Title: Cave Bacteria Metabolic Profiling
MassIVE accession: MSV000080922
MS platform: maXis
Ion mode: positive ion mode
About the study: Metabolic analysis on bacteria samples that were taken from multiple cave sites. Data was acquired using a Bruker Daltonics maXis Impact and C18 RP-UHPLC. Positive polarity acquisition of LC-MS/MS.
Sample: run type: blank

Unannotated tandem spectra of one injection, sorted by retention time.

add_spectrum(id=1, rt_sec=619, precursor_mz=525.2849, mz=[525.2883, 190.9050, 523.2689, 407.9991, 111.1195, 481.4185, 123.0467, 238.2058, 522.2828, 387.2583], intensity=[100, 19, 14, 13, 13, 12, 12, 12, 12, 11])

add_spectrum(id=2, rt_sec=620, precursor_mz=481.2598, mz=[481.2603, 111.0941, 281.0797, 123.0796, 133.0865, 163.1516, 173.1044, 315.1979, 138.1373, 315.1716], intensity=[100, 10, 9, 9, 9, 9, 9, 8, 8, 8])

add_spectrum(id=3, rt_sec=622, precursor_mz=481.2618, mz=[481.2615, 462.4380, 81.0710, 121.1035, 447.4211, 479.2413, 180.1062, 231.1321, 128.8374, 137.1326], intensity=[100, 13, 11, 11, 10, 10, 10, 9, 9, 9])

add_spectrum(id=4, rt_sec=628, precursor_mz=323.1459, mz=[323.1459, 251.1238, 172.0981, 210.8858, 87.0405, 260.0075, 233.9026, 195.0781, 95.0910, 149.0280], intensity=[100, 40, 18, 18, 16, 16, 15, 13, 13, 12])

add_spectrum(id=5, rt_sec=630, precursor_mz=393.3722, mz=[391.3541, 134.0964, 87.0423, 391.1979, 148.9795, 93.0704, 121.1030, 228.2370, 241.1600, 155.1366], intensity=[100, 91, 88, 76, 53, 46, 45, 45, 45, 44])

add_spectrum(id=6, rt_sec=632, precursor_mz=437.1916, mz=[186.1156, 149.0961, 267.1137, 435.3138, 142.0006, 259.9412, 102.0648, 306.2214, 109.1025, 289.2877], intensity=[100, 76, 61, 55, 54, 54, 51, 49, 49, 46])

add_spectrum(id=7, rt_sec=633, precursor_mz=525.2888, mz=[525.2869, 176.1035, 179.1421, 151.1494, 523.2650, 221.1845, 287.1620, 423.1792, 211.0393, 208.1213], intensity=[100, 16, 16, 15, 15, 15, 15, 15, 14, 13])

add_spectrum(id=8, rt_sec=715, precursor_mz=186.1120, mz=[116.9707, 126.9661, 118.9656, 98.9606, 101.0583, 84.9469, 119.9747, 117.9767, 128.9648, 100.9541], intensity=[100, 79, 67, 62, 55, 26, 23, 18, 17, 16])

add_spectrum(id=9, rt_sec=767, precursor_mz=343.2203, mz=[343.2229, 341.2154, 341.2651, 299.2153, 273.1630, 184.0240, 117.9599, 258.1100, 193.0026, 174.1006], intensity=[100, 29, 29, 21, 21, 18, 18, 17, 17, 16])

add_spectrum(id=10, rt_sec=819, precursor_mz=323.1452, mz=[323.1434, 172.0959, 87.0426, 251.1228, 184.9781, 252.1347, 233.9008, 116.9739, 254.0891, 194.0769], intensity=[100, 37, 31, 26, 21, 21, 14, 14, 13, 13])

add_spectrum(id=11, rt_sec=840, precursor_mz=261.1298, mz=[261.1294, 158.1095, 189.1312, 190.1221, 214.0983, 188.0829, 118.0636, 191.1359, 200.1397, 133.0975], intensity=[100, 13, 12, 11, 11, 11, 11, 11, 11, 11])
